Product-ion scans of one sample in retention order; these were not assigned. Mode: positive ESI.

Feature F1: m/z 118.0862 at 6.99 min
mass	RA (%)
58.0656	53.7
59.0731	23.1
72.0444	3.1
76.0759	14.4
100.0753	12.0
118.0859	100.0

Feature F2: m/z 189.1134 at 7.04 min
mass	RA (%)
66.0341	46.7
107.0604	100.0
148.0867	42.2
189.1128	81.0

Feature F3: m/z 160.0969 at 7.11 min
mass	RA (%)
69.0336	19.9
70.0650	28.4
86.0597	20.6
96.0808	7.8
98.0602	82.4
98.0962	98.8
100.0755	15.7
124.0765	12.6
142.0865	71.9
160.0967	100.0

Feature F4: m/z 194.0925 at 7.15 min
mass	RA (%)
96.0442	4.6
110.0596	12.5
126.0553	16.0
136.0392	6.5
153.0649	100.0

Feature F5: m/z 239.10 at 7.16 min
mass	RA (%)
64.9275	28.9
151.0835	8.2
191.8780	39.1
192.8805	3.8
193.1349	6.4
194.0418	55.3
197.0896	3.8
214.8948	14.4
215.8999	14.1
239.0991	100.0

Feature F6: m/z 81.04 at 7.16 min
mass	RA (%)
53.9977	41.3
54.0343	100.0

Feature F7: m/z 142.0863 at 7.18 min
mass	RA (%)
56.0497	4.8
68.0498	75.3
86.0596	3.7
96.0809	66.8
100.0755	6.7
101.0790	4.6
142.0865	100.0

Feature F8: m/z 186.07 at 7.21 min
mass	RA (%)
54.0342	7.5
55.0420	7.9
62.9294	63.4
82.0526	8.4
103.9550	4.1
121.9667	61.3
123.0793	100.0
140.1073	4.0
144.9829	19.2

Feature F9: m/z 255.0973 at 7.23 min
mass	RA (%)
53.0388	8.1
56.0501	6.0
81.0336	46.8
84.0445	100.0
109.0288	34.7
126.0553	12.7
130.0499	65.3

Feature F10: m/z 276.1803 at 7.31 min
mass	RA (%)
60.0809	7.3
73.0649	100.0
84.0809	10.5
85.0285	6.7
126.0916	6.2
276.1818	51.5

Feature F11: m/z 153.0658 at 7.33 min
mass	RA (%)
53.0389	2.8
67.0419	3.2
78.0337	3.8
80.0491	5.9
96.0443	5.7
108.0442	3.4
110.0598	17.4
122.0242	3.3
126.0553	23.2
153.0649	100.0

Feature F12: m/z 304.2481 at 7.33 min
mass	RA (%)
53.0028	6.1
55.0547	16.5
69.0700	85.0
85.0286	17.5
111.1164	100.0
130.0654	13.5
199.1688	14.6

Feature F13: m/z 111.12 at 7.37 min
mass	RA (%)
53.0026	11.0
55.0546	33.2
69.0700	100.0
83.0606	27.1

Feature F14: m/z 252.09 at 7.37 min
mass	RA (%)
89.0388	70.7
98.9840	58.7
117.0331	56.4
119.0361	5.6
134.0359	9.8
136.0614	53.1
137.0593	16.7
145.0279	48.9
149.0591	9.3
177.0554	100.0

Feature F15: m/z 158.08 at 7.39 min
mass	RA (%)
70.9952	8.2
85.0108	5.5
112.0217	39.6
113.0293	100.0
140.0161	6.8

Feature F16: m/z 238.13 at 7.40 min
mass	RA (%)
64.9275	51.8
117.0547	8.0
173.8676	5.3
191.8783	100.0
214.8948	55.1

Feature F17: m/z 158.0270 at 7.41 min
mass	RA (%)
70.9953	4.3
85.0108	3.4
112.0218	24.3
113.0294	60.0
140.0162	4.7
158.0267	100.0

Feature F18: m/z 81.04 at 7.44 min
mass	RA (%)
53.9978	41.4
54.0343	100.0

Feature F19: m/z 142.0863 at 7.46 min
mass	RA (%)
56.0499	5.0
68.0497	79.5
96.0809	62.7
114.0552	3.5
142.0865	100.0

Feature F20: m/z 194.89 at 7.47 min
mass	RA (%)
65.0387	15.9
92.0497	32.9
120.0440	100.0

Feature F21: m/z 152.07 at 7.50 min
mass	RA (%)
53.0385	7.5
65.0386	21.5
87.0194	5.5
95.0125	28.4
106.0660	6.7
110.0344	5.7
110.0596	100.0
111.0441	10.2
134.0609	51.0
152.0711	63.7

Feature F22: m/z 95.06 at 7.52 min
mass	RA (%)
53.9977	100.0
54.0342	91.4
68.0496	12.0
95.0599	59.5

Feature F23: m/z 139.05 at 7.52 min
mass	RA (%)
56.9651	17.2
66.0339	8.5
93.0443	44.6
111.0552	7.2
121.0392	100.0
139.0500	8.3

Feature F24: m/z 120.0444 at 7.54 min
mass	RA (%)
65.0388	67.0
92.0497	100.0
120.0440	77.5

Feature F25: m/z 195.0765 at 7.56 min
mass	RA (%)
65.0387	19.9
92.0496	33.2
120.0439	100.0

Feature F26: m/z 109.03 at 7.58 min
mass	RA (%)
62.9900	100.0
65.0058	56.3
109.0320	35.7

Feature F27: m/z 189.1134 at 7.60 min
mass	RA (%)
64.9273	17.5
66.0340	47.0
106.9039	4.7
107.0602	100.0
123.9635	6.2
148.0866	44.6
189.1124	72.4

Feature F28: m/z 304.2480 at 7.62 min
mass	RA (%)
53.0027	7.0
55.0547	13.6
69.0700	75.4
84.0444	10.3
85.0286	7.6
111.1163	97.9
129.0653	5.8
130.0658	100.0
147.0764	9.2
199.1686	13.2

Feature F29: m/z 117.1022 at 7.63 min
mass	RA (%)
55.0546	11.5
62.9255	6.2
72.0444	72.4
72.0809	38.6
74.0963	100.0
81.0903	8.0
100.0751	53.6
107.9175	7.0
117.1025	13.5

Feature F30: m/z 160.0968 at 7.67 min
mass	RA (%)
55.0547	4.8
56.0498	8.9
68.0497	22.0
70.0655	11.1
86.0604	6.5
96.0808	21.8
100.0753	100.0
114.0907	4.9
142.0862	84.0
160.0964	12.0

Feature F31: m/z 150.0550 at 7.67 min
mass	RA (%)
53.0390	10.2
65.0387	9.6
67.0545	30.0
86.0596	19.1
94.0649	61.8
106.0650	12.7
122.0600	36.5
150.0548	100.0

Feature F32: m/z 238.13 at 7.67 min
mass	RA (%)
57.0336	4.6
64.9274	45.5
117.0546	27.1
120.0443	5.4
121.0482	8.0
163.0577	7.0
173.8673	5.0
191.8782	100.0
203.0909	4.5
214.8946	53.3

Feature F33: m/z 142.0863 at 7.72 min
mass	RA (%)
56.0499	5.5
68.0497	78.9
96.0809	66.3
114.0554	5.0
142.0865	100.0

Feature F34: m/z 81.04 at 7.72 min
mass	RA (%)
53.9979	40.9
54.0341	100.0

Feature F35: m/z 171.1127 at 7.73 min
mass	RA (%)
57.0575	10.0
72.0445	7.0
84.0810	10.8
89.0708	5.5
108.0804	8.1
125.0706	8.3
125.1077	100.0
153.0630	5.1
156.0647	4.2
171.1134	78.6

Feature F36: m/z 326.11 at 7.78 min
mass	RA (%)
62.9293	24.3
64.9273	8.6
123.0534	9.1
187.8831	30.5
189.8817	52.5
278.8127	16.8
302.8290	5.6
309.0820	24.8
321.1931	5.2
326.1133	100.0

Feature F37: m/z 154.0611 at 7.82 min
mass	RA (%)
52.0185	4.0
68.0134	55.7
69.0449	9.2
95.0239	67.6
96.0442	3.4
110.0597	4.6
112.0509	15.7
126.0552	12.7
136.0511	45.0
154.0613	100.0

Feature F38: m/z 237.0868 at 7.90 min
mass	RA (%)
65.0388	15.1
92.0497	19.1
110.0596	5.0
120.0440	100.0
121.0279	12.0
162.0549	85.8
189.8818	7.2

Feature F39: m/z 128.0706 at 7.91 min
mass	RA (%)
55.0542	8.4
57.0451	32.2
72.0445	52.2
82.0653	78.8
86.0596	33.1
86.0967	10.3
100.0393	38.6
100.0755	57.7
111.0442	13.4
128.0713	100.0

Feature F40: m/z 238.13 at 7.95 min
mass	RA (%)
57.0338	4.9
64.9275	47.7
117.0547	22.0
120.0440	8.6
121.0483	10.7
163.0576	12.8
173.8672	5.0
191.8783	100.0
214.8947	53.2

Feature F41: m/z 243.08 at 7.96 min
mass	RA (%)
52.9854	2.8
100.0754	15.5
102.0332	3.7
115.0366	8.6
151.0360	8.7
154.1956	4.1
169.1331	15.9
243.0827	100.0

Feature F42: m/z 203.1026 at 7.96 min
mass	RA (%)
56.0497	8.9
57.0336	7.0
84.0444	100.0
98.0601	9.0
114.0553	7.8
117.0542	56.4
129.1030	9.9
130.0502	18.8
158.0813	30.2
175.1076	8.2

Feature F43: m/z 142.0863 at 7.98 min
mass	RA (%)
56.0499	6.7
68.0497	77.1
96.0809	60.4
100.0755	14.9
114.0553	4.1
142.0865	100.0

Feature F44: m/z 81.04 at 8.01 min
mass	RA (%)
53.9977	37.8
54.0343	100.0

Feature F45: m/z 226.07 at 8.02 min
mass	RA (%)
65.0386	7.9
108.0208	12.2
151.0393	100.0

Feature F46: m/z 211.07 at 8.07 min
mass	RA (%)
80.0491	4.9
98.9838	30.8
105.0334	6.2
110.0597	4.9
126.0554	14.5
136.0393	6.7
141.0415	28.8
150.0427	19.4
165.0667	100.0
211.0709	79.8

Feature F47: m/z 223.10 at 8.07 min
mass	RA (%)
67.0544	30.1
69.0699	15.5
79.0545	32.2
81.0696	100.0
95.0857	62.5
123.0807	84.6
141.0910	64.5
149.0229	27.6
205.0896	45.3
223.1002	18.2

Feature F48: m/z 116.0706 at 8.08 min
mass	RA (%)
55.0180	29.8
55.0545	19.5
69.0334	3.4
70.0650	44.2
72.0444	9.8
98.0602	84.5
98.0960	7.7
116.0710	100.0

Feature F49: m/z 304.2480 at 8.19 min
mass	RA (%)
53.0024	6.1
55.0548	12.0
69.0700	73.5
111.1164	100.0
199.1686	13.6

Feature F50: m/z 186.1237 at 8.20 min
mass	RA (%)
62.9294	97.2
82.0652	5.4
103.9554	6.2
121.9655	100.0
125.1076	5.0
140.1188	8.9
144.9813	33.8
186.1245	58.9

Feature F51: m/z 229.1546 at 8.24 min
mass	RA (%)
58.0654	9.1
70.0650	68.1
96.0808	9.9
142.0861	28.5
229.1563	100.0

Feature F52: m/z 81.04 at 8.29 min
mass	RA (%)
53.9978	33.4
54.0343	100.0

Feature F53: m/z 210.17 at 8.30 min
mass	RA (%)
57.0336	4.8
59.0495	100.0
117.0906	23.5
146.0586	4.3
150.0671	7.1
168.0760	25.7
193.1451	7.6

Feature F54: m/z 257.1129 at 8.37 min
mass	RA (%)
53.0390	12.7
80.0492	21.7
81.0573	4.0
82.0654	15.7
108.0443	67.8
125.0706	35.7
149.0231	8.1
212.0957	14.5
240.0877	27.7
257.1134	100.0

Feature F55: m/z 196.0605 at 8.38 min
mass	RA (%)
65.0388	27.1
98.9839	7.1
100.0755	15.1
111.0445	11.0
121.0281	100.0
169.1335	10.5

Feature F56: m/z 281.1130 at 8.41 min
mass	RA (%)
56.0497	7.8
79.0544	4.4
83.0599	7.7
84.0443	96.9
107.0487	65.3
129.0654	10.1
130.0500	100.0
147.0768	8.0
152.0712	12.3

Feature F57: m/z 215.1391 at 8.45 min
mass	RA (%)
70.0654	40.9
72.0809	100.0
215.1394	18.5

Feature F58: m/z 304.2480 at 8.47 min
mass	RA (%)
53.0028	5.9
55.0547	11.2
69.0700	71.7
111.1164	100.0
199.1685	12.9

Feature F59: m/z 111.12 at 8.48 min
mass	RA (%)
53.0026	12.5
55.0547	25.6
69.0700	100.0
83.0606	5.3

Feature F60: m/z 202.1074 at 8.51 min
mass	RA (%)
81.0695	15.6
82.0652	11.5
98.0601	35.7
102.0909	5.5
144.0651	100.0
202.1061	26.5

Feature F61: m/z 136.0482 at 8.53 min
mass	RA (%)
68.0496	5.9
91.0543	16.3
95.0600	100.0
136.0483	5.5

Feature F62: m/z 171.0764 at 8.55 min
mass	RA (%)
68.0498	5.3
81.0447	5.2
95.0601	38.9
96.0684	80.3
97.0757	15.9
125.0705	49.7
125.1076	32.3
171.0773	100.0

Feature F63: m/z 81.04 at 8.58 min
mass	RA (%)
53.9977	36.2
54.0342	100.0

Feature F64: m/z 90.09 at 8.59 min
mass	RA (%)
70.0654	11.2
72.0810	100.0
90.0912	43.4

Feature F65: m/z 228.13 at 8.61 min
mass	RA (%)
114.0667	100.0
115.0623	14.2
115.0693	74.5

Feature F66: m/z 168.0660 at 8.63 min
mass	RA (%)
67.0543	8.2
94.0649	22.2
95.0600	14.6
96.0442	9.8
108.0442	9.3
122.0599	43.4
132.0449	11.7
140.0712	8.6
150.0548	100.0
168.0652	47.2

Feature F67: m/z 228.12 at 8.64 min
mass	RA (%)
86.0711	4.4
114.0656	100.0
115.0623	14.9
115.0694	76.5

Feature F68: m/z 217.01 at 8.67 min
mass	RA (%)
62.9293	42.1
122.9614	14.9
123.9818	7.2
193.9979	100.0
217.0139	19.2

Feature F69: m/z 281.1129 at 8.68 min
mass	RA (%)
53.0388	8.6
56.0497	10.0
83.0599	10.3
84.0443	88.1
107.0487	74.3
114.0667	7.7
129.0653	12.9
130.0500	100.0
147.0767	9.3
152.0711	13.3

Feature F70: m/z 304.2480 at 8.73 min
mass	RA (%)
53.0027	6.3
55.0547	10.8
69.0700	70.2
111.1163	100.0
199.1684	13.2

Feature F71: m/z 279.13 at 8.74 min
mass	RA (%)
114.0657	18.1
124.0511	10.7
149.0229	19.2
166.0728	100.0
167.0555	24.9

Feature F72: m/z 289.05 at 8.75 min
mass	RA (%)
62.9293	55.9
114.0668	9.7
122.9613	21.3
123.9818	11.6
193.9978	100.0
217.0137	13.6
289.0471	65.8

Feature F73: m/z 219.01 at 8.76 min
mass	RA (%)
64.9274	49.3
85.0284	8.8
86.0315	5.6
124.9592	11.5
125.9801	7.6
195.9969	100.0
219.0134	16.6

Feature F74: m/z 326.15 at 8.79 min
mass	RA (%)
124.0510	17.0
167.0554	12.3
194.1029	100.0
212.0950	4.1
213.0975	6.6

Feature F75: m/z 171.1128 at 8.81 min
mass	RA (%)
57.0574	11.6
72.0446	7.0
84.0809	8.7
95.0601	26.0
96.0684	60.5
97.0758	11.7
108.0806	10.1
125.0706	32.4
125.1077	100.0
171.1134	74.1

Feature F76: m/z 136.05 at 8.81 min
mass	RA (%)
68.0496	9.5
91.0542	11.5
95.0599	100.0
107.0866	4.2
136.0480	38.6

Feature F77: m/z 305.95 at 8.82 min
mass	RA (%)
62.9293	53.3
112.0509	8.0
122.9615	15.5
123.9818	5.0
187.8826	39.9
193.9980	100.0
217.0137	11.0
265.0710	4.4
282.9328	99.1
305.9462	19.1

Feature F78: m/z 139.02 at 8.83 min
mass	RA (%)
56.9651	100.0
57.0337	37.3
62.9899	5.7
65.0059	40.2
121.0319	24.0

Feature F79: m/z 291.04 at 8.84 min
mass	RA (%)
64.9275	39.3
112.0498	5.2
124.9594	20.9
125.9803	9.6
131.1286	5.3
177.9864	4.7
195.9970	100.0
219.0135	11.5
278.0590	4.3
291.0435	55.6

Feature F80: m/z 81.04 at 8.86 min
mass	RA (%)
53.9977	38.3
54.0342	100.0

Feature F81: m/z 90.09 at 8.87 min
mass	RA (%)
70.0649	10.6
72.0805	100.0
90.0913	52.2

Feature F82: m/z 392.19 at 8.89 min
mass	RA (%)
114.0666	100.0
124.0512	11.0
149.0453	4.3
166.0728	97.8
167.0570	19.5

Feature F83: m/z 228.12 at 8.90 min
mass	RA (%)
114.0656	100.0
115.0623	14.0
115.0693	75.6

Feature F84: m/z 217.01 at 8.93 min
mass	RA (%)
62.9293	24.4
114.0667	100.0
115.0693	5.3
122.9615	6.7
193.9982	52.6
217.0137	9.9

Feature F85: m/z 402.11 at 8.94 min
mass	RA (%)
62.9293	45.0
112.0509	5.8
114.0668	5.3
122.9613	14.9
123.9818	7.3
175.9900	5.2
193.9979	86.9
217.0162	10.8
289.0471	100.0

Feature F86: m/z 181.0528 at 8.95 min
mass	RA (%)
61.0284	7.4
65.0058	6.9
69.0336	100.0
87.0264	7.3
99.0437	8.6
103.0218	4.3
133.0320	19.0
163.0421	22.2
181.0526	10.7

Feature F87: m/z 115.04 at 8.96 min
mass	RA (%)
63.9530	6.7
73.0478	8.3
73.8815	7.9
86.0710	17.1
87.0688	22.5
87.0749	100.0

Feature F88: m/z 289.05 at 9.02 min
mass	RA (%)
62.9294	44.5
112.0511	5.8
114.0659	4.6
122.9616	19.0
123.9820	11.1
151.9772	4.0
193.9983	100.0
217.0138	11.6
289.0478	59.8

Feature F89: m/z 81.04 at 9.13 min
mass	RA (%)
53.9977	30.6
54.0343	100.0

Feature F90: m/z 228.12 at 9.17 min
mass	RA (%)
86.0710	4.2
110.0716	7.2
114.0667	100.0
115.0635	12.7
115.0695	81.9

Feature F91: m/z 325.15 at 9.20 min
mass	RA (%)
114.0667	100.0
115.0693	4.5
189.8820	5.8
212.0955	40.6
224.1273	29.6
229.1565	4.9
262.1647	4.7
278.8123	7.8
286.1277	4.4
311.1325	9.6

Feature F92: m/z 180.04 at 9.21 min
mass	RA (%)
56.9651	100.0
97.9910	9.4
105.0333	18.7
116.0020	12.0

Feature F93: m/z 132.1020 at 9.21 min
mass	RA (%)
58.0654	8.2
70.0654	7.9
72.0809	5.4
84.0809	78.4
86.0596	74.2
86.0959	21.6
88.0760	6.8
114.0552	5.1
114.0922	22.8
132.1024	100.0

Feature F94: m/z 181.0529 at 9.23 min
mass	RA (%)
53.0389	8.0
56.9650	7.9
69.0335	100.0
81.0335	10.9
87.0265	13.4
99.0437	29.5
115.0214	8.5
145.0330	16.0
163.0418	23.1
181.0525	11.1

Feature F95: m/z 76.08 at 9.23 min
mass	RA (%)
58.0655	100.0
59.0734	57.8

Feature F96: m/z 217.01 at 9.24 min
mass	RA (%)
62.9294	49.4
122.9614	15.1
123.9818	6.8
193.9979	100.0
217.0136	23.6

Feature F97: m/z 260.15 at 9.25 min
mass	RA (%)
91.0542	100.0
93.0699	34.4
105.0701	34.2
119.0853	93.9
147.0805	71.7
161.0959	47.6
179.1064	46.6
189.0903	61.2
207.1023	99.1
225.1107	61.7

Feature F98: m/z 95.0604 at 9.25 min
mass	RA (%)
53.9978	100.0
54.0343	65.4
68.0496	12.9
95.0601	88.5

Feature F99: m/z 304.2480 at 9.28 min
mass	RA (%)
53.0027	5.6
55.0547	9.5
69.0700	73.9
111.1163	100.0
199.1683	12.8

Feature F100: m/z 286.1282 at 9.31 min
mass	RA (%)
57.0336	4.1
60.0809	7.9
69.0334	7.0
79.0181	11.9
85.0286	100.0
97.0285	8.9
125.0228	50.2
209.0445	39.7
227.0555	27.9
286.1291	53.8

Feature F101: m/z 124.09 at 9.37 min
mass	RA (%)
83.0606	14.3
107.0603	3.2
124.0867	100.0

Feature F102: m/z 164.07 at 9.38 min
mass	RA (%)
100.0241	100.0
118.0346	81.6
123.0405	20.7
141.0511	15.4
164.0694	6.6

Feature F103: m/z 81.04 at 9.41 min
mass	RA (%)
53.9977	34.9
54.0343	100.0

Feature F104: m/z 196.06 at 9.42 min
mass	RA (%)
55.0547	7.9
65.0386	20.9
96.0442	15.3
100.0755	4.6
101.0597	4.3
121.0278	100.0
169.1330	4.3

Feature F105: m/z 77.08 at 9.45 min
mass	RA (%)
59.0688	100.0
60.0704	8.4
60.0766	64.3
77.0788	29.4

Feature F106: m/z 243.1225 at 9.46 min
mass	RA (%)
67.0544	24.8
79.0545	42.0
91.0543	100.0
93.0700	20.7
105.0701	26.8
119.0855	58.8
125.0599	24.2
147.0802	45.8
161.0965	45.9
189.0905	53.3

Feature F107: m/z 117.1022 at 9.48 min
mass	RA (%)
58.0656	83.6
59.0731	55.0
72.0444	5.1
74.0964	8.8
76.0754	100.0
100.0754	5.7

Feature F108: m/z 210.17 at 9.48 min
mass	RA (%)
59.0494	100.0
117.0905	32.5
128.9528	6.0
150.0653	6.6
168.0761	17.0
193.1450	8.0

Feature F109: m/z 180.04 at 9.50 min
mass	RA (%)
56.9652	100.0
97.9910	7.4
105.0333	13.0
116.0024	17.9

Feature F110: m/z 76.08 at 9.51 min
mass	RA (%)
58.0654	100.0
59.0734	61.2

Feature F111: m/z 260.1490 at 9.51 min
mass	RA (%)
79.0543	46.5
91.0543	100.0
93.0699	30.6
119.0855	66.5
147.0798	52.8
161.0962	56.1
179.1063	42.8
189.0904	63.5
207.1022	81.2
225.1108	47.3

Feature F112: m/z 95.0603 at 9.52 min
mass	RA (%)
53.9977	100.0
54.0343	68.2
68.0498	18.6
95.0600	72.0

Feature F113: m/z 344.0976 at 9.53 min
mass	RA (%)
67.0544	9.3
94.0648	27.1
106.0649	4.8
122.0601	12.1
133.0479	4.1
150.0546	100.0
168.0655	33.7

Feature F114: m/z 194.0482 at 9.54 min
mass	RA (%)
55.0183	77.1
62.9900	23.6
65.0059	16.4
72.0810	22.0
84.0444	23.6
89.0238	16.4
107.0162	18.7
112.0397	22.6
130.0500	100.0
153.0212	18.2

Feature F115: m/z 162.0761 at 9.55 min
mass	RA (%)
55.0546	7.3
70.0287	7.6
86.0604	6.1
98.0601	21.8
98.0960	8.6
116.0710	5.8
116.1066	17.0
126.0553	100.0
144.0650	40.6
162.0766	4.5

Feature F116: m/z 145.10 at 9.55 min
mass	RA (%)
62.9294	91.9
70.0649	4.2
71.0685	5.3
98.0960	8.9
99.0997	39.3
103.9554	5.7
121.9666	100.0

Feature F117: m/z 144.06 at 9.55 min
mass	RA (%)
58.0655	5.3
70.0655	15.7
84.0810	5.0
98.0960	100.0

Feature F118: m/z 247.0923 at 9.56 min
mass	RA (%)
71.0131	6.4
85.0287	20.2
88.0392	7.2
90.0549	29.7
97.0286	22.8
111.0554	23.4
115.0389	9.9
124.0868	10.4
157.0611	23.6
247.0929	100.0

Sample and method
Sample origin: Homo sapiens
MS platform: Q Exactive
Material: urine
Extract: chloroform/methanol/water (1:3:1)
Smoking: NonSmoker
Clinical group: resistant hypertension patients
Method: pHILIC, Q Exactive, positive mode MS/MS
Project: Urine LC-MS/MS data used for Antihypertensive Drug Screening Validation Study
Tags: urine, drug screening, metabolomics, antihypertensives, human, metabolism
